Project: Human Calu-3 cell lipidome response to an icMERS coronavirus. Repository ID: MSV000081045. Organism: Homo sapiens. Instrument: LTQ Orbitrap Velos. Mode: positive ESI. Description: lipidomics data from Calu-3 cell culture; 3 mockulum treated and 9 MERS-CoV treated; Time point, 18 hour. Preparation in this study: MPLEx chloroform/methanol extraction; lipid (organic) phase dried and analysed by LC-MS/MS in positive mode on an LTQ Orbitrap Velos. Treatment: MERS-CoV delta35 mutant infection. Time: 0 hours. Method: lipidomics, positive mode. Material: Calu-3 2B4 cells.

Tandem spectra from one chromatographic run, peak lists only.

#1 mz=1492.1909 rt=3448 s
Abundant (>30%) at m/z 746.751.
Less abundant (5-30%) at m/z 747.721,760.764,745.963,929.808,748.739,744.722.
Low abundance (<5%) at m/z 1433.283.

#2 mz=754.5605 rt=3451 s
Abundant (>30%) at m/z 365.289,364.283,390.337,366.285,391.345,711.571,736.642.
Less abundant (5-30%) at m/z 613.631,389.344,695.540.
Low abundance (<5%) at m/z 735.653,267.263,266.267.

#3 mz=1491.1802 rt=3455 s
Abundant (>30%) at m/z 746.694,747.649,744.667,745.698.
Less abundant (5-30%) at m/z 759.664,761.679,758.631,760.681,1432.147,927.757,928.762.
Low abundance (<5%) at m/z 720.702,930.795,929.715.

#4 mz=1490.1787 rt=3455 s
Abundant (>30%) at m/z 746.678,744.689.
Less abundant (5-30%) at m/z 758.653,760.688,927.688,745.859,929.714.
Low abundance (<5%) at m/z 1431.155,720.760,770.693.

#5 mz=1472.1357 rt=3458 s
Abundant (>30%) at m/z 771.739,770.699,630.706,629.622,737.698,703.591.
Less abundant (5-30%) at m/z 746.539,912.758,1430.136,724.853,1375.252,1413.031,797.919,769.751.

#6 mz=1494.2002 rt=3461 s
Abundant (>30%) at m/z 747.711,746.723,748.697.
Less abundant (5-30%) at m/z 761.737,762.721,760.688,930.729,1435.307,931.716.
Low abundance (<5%) at m/z 929.653.

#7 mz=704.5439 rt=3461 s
Abundant (>30%) at m/z 365.289,364.294,366.275.
Less abundant (5-30%) at m/z 340.325,686.623,339.318,685.637,341.328,391.320.
Low abundance (<5%) at m/z 390.334,392.314.

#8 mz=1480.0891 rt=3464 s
Abundant (>30%) at m/z 746.688,734.589,760.728,747.646,720.637,777.578.
Less abundant (5-30%) at m/z 778.551,776.667,733.650,748.647,917.795,1421.060,732.648,761.609.

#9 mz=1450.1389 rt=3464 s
Abundant (>30%) at m/z 747.682,748.658,746.672.

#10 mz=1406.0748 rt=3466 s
Abundant (>30%) at m/z 703.617,704.602,702.649,364.267.
Less abundant (5-30%) at m/z 926.850,925.901,365.274,339.274,562.590,340.363,561.570,563.573,924.870,702.039.

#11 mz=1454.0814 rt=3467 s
Abundant (>30%) at m/z 184.073,389.303,339.288.
Less abundant (5-30%) at m/z 364.260,279.267,361.272,95.085,185.077,266.281.
Low abundance (<5%) at m/z 125.000,121.100,565.316,363.282,611.535.

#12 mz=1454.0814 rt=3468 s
Abundant (>30%) at m/z 752.649,702.592.
Less abundant (5-30%) at m/z 364.285,389.339,974.921,924.790,611.726,751.771,561.568,734.690.
Low abundance (<5%) at m/z 392.347,339.289,390.307.
